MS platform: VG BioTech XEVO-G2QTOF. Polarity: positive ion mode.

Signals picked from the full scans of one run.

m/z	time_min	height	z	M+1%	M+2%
171.150	0.31	1.3e2	-	-	-
107.950	0.35	1.8e2	-	-	-
140.994	0.37	1.2e2	-	-	-
149.931	0.37	1.2e2	-	-	-
153.127	0.37	1.3e2	-	-	-
102.013	0.37	1.2e2	-	-	-
154.968	0.38	1.3e2	-	-	-
159.966	0.39	2.3e2	-	-	-
182.964	0.39	1.3e2	-	-	-
147.931	0.40	1.4e2	-	-	-
114.963	0.40	1.4e2	-	-	-
139.962	0.40	2.5e2	-	-	-
145.957	0.40	1.3e2	-	-	-
161.971	0.40	1.2e2	-	-	-
159.969	0.41	2.1e2	-	-	-
156.963	0.42	1.7e2	-	-	-
136.955	0.42	1.2e2	-	-	-
117.932	0.43	2.1e2	-	-	-
184.986	0.43	2.0e2	-	-	-
130.012	0.43	1.5e2	-	-	-
113.964	0.43	2.9e2	-	-	-
142.958	0.43	1.6e2	-	-	-
146.936	0.44	1.4e2	-	-	-
142.962	0.45	1.9e2	-	-	-
171.992	0.45	1.4e2	-	-	-
118.944	0.46	2.1e2	-	-	-
139.960	0.46	1.5e2	-	-	-
156.967	0.46	1.5e2	-	-	-
186.982	0.46	1.2e2	-	-	-
159.966	0.47	2.4e2	-	-	-
182.986	0.50	2.8e2	-	-	-
96.959	0.50	2.3e2	-	-	-
107.950	0.50	2.1e2	-	-	-
145.951	0.50	1.5e2	-	-	-
169.977	0.51	1.2e2	-	-	-
145.926	0.51	1.9e2	-	-	-
223.063	0.51	1.2e2	-	-	-
184.985	0.52	1.7e2	-	-	-
139.965	0.52	1.3e2	-	-	-
130.010	0.53	2.9e2	-	-	-
159.968	0.55	2.7e2	-	-	-
182.960	0.55	1.3e2	-	-	-
135.946	0.56	4.0e2	1	12	-
143.957	0.56	3.1e2	-	-	-
145.954	0.57	2.1e2	-	-	-
96.961	0.58	1.9e2	-	-	-
146.936	0.58	1.4e2	-	-	-
139.962	0.58	1.9e2	-	-	-
153.127	0.58	1.3e2	-	-	-
159.963	0.59	3.1e2	-	-	-
163.938	0.59	2.5e2	-	-	-
154.965	0.59	1.4e2	-	-	-
97.968	0.59	2.1e2	-	-	-
130.006	0.59	2.1e2	-	-	-
156.964	0.59	1.9e2	-	-	-
96.958	0.60	1.9e2	-	-	-
112.955	0.60	1.2e2	-	-	-
107.949	0.61	1.8e2	-	-	-
117.934	0.62	2.9e2	-	-	-
149.932	0.62	1.8e2	-	-	-
113.963	0.62	2.9e2	-	-	-
145.930	0.63	2.4e2	-	-	-
154.966	0.65	1.4e2	-	-	-
145.934	0.67	2.1e2	-	-	-
158.004	0.68	3.3e2	-	-	-
118.940	0.68	2.2e2	-	-	-
82.536	0.73	4.5e2	-	-	-
100.025	0.73	2.0e2	-	-	-
66.018	0.75	4.5e2	-	-	-
94.045	0.75	3.6e2	-	-	-
146.164	0.79	3.0e2	-	-	-
117.054	0.93	2.5e2	-	-	-
83.051	0.93	1.8e2	-	-	-
87.043	0.93	1.4e2	-	-	-
128.107	0.95	3.5e2	-	-	-
158.116	0.95	3.1e2	-	-	-
187.000	0.95	3.0e2	-	-	-
280.050	0.95	2.8e2	-	-	-
133.049	0.95	2.8e2	-	-	-
545.124	0.95	2.7e2	-	-	-
199.062	0.95	2.5e2	-	-	-
161.045	0.95	2.5e2	-	-	-
131.034	0.95	1.9e2	-	-	-
336.075	0.95	1.9e2	-	-	-
153.075	0.95	1.9e2	-	-	-
162.079	0.95	1.3e2	-	-	-
307.075	0.95	1.3e2	-	-	-
186.076	0.96	4.1e2	-	-	-
95.013	0.96	3.9e2	-	-	-
351.070	0.96	3.1e2	-	-	-
130.084	0.96	2.7e2	-	-	-
181.050	0.96	2.7e2	-	-	-
206.101	0.96	2.5e2	-	-	-
101.060	0.96	2.4e2	-	-	-
289.054	0.96	2.3e2	-	-	-
128.070	0.96	2.3e2	-	-	-
203.054	0.96	2.0e2	-	-	-
348.074	0.96	1.5e2	-	-	-
140.995	0.96	1.3e2	-	-	-
241.154	0.98	4.1e2	-	-	-
463.067	0.98	3.0e2	-	-	-
838.121	0.98	2.9e2	-	-	-
166.089	0.98	2.2e2	-	-	-
331.954	0.98	1.4e2	-	-	-
495.003	1.00	4.0e2	-	-	-
405.008	1.00	3.4e2	-	-	-
207.050	1.00	1.8e2	-	-	-
150.079	1.00	1.5e2	-	-	-
305.023	1.01	1.7e2	-	-	-
172.104	1.03	1.9e2	-	-	-
264.019	1.03	1.6e2	-	-	-
463.051	1.03	1.5e2	-	-	-
344.092	1.05	1.9e2	-	-	-
335.069	1.05	1.6e2	-	-	-
285.908	1.06	3.1e2	-	-	-
393.988	1.06	2.2e2	-	-	-
349.992	1.06	2.0e2	-	-	-
216.963	1.06	1.9e2	-	-	-
358.934	1.06	1.3e2	-	-	-
177.955	1.07	2.4e2	-	-	-
231.963	1.07	2.2e2	-	-	-
129.023	1.07	1.4e2	-	-	-
187.977	1.07	1.4e2	-	-	-
171.027	1.08	3.6e2	-	-	-
254.969	1.08	1.5e2	-	-	-
186.116	1.08	1.3e2	-	-	-
89.024	1.09	3.9e2	-	-	-
333.962	1.09	2.2e2	-	-	-
113.961	1.09	1.8e2	-	-	-
335.968	1.09	1.7e2	-	-	-
206.954	1.09	1.4e2	-	-	-
89.021	1.09	3.0e2	-	-	-
334.965	1.09	2.8e2	-	-	-
159.944	1.09	2.4e2	-	-	-
286.927	1.09	2.3e2	-	-	-
172.975	1.09	1.7e2	-	-	-
172.056	1.10	2.7e2	-	-	-
101.024	1.10	2.6e2	-	-	-
130.968	1.10	2.4e2	-	-	-
177.958	1.10	2.4e2	-	-	-
113.966	1.10	2.1e2	-	-	-
172.063	1.11	2.3e2	-	-	-
130.125	1.11	1.2e2	-	-	-
278.975	1.11	3.0e2	-	-	-
293.018	1.11	2.1e2	-	-	-
275.976	1.12	2.5e2	-	-	-
162.023	1.12	2.4e2	-	-	-
323.974	1.12	2.4e2	-	-	-
115.042	1.12	2.0e2	-	-	-
251.071	1.12	1.4e2	-	-	-
310.094	1.12	2.4e2	-	-	-
162.020	1.12	2.1e2	-	-	-
101.021	1.12	2.0e2	-	-	-
143.954	1.13	1.7e2	-	-	-
291.023	1.13	1.5e2	-	-	-
128.071	1.13	1.4e2	-	-	-
148.061	1.14	3.2e2	-	-	-
229.975	1.14	3.0e2	-	-	-
293.004	1.14	2.2e2	-	-	-
396.035	1.14	2.1e2	-	-	-
184.980	1.14	1.2e2	-	-	-
149.930	1.14	1.2e2	-	-	-
95.013	1.15	2.7e2	-	-	-
198.149	1.15	2.2e2	-	-	-
130.049	1.15	2.2e2	-	-	-
147.929	1.15	1.2e2	-	-	-
233.980	1.15	1.6e2	-	-	-
361.957	1.15	1.5e2	-	-	-
113.024	1.15	1.4e2	-	-	-
160.055	1.15	1.6e2	-	-	-
98.986	1.16	2.4e2	-	-	-
321.967	1.16	1.7e2	-	-	-
177.038	1.16	4.4e2	-	-	-
193.928	1.16	1.2e2	-	-	-
177.041	1.17	3.6e2	-	-	-
363.973	1.17	1.8e2	-	-	-
275.993	1.17	1.5e2	-	-	-
285.901	1.17	1.4e2	-	-	-
344.089	1.17	4.6e2	-	-	-
127.040	1.17	2.2e2	-	-	-
216.969	1.17	2.0e2	-	-	-
310.084	1.17	1.3e2	-	-	-
201.957	1.17	1.2e2	-	-	-
230.990	1.17	3.3e2	-	-	-
286.920	1.17	1.8e2	-	-	-
202.951	1.20	4.3e2	-	-	-
174.075	1.20	3.5e2	-	-	-
72.080	1.20	2.6e2	-	-	-
259.964	1.20	1.8e2	-	-	-
210.925	1.20	1.7e2	-	-	-
101.023	1.20	1.6e2	-	-	-
358.941	1.21	1.9e2	-	-	-
174.079	1.21	3.4e2	-	-	-
98.986	1.21	2.2e2	-	-	-
113.963	1.22	3.1e2	-	-	-
114.970	1.22	1.4e2	-	-	-
381.082	1.22	4.8e2	-	-	-
188.091	1.22	1.8e2	-	-	-
263.961	1.23	1.6e2	-	-	-
146.117	1.23	1.5e2	-	-	-
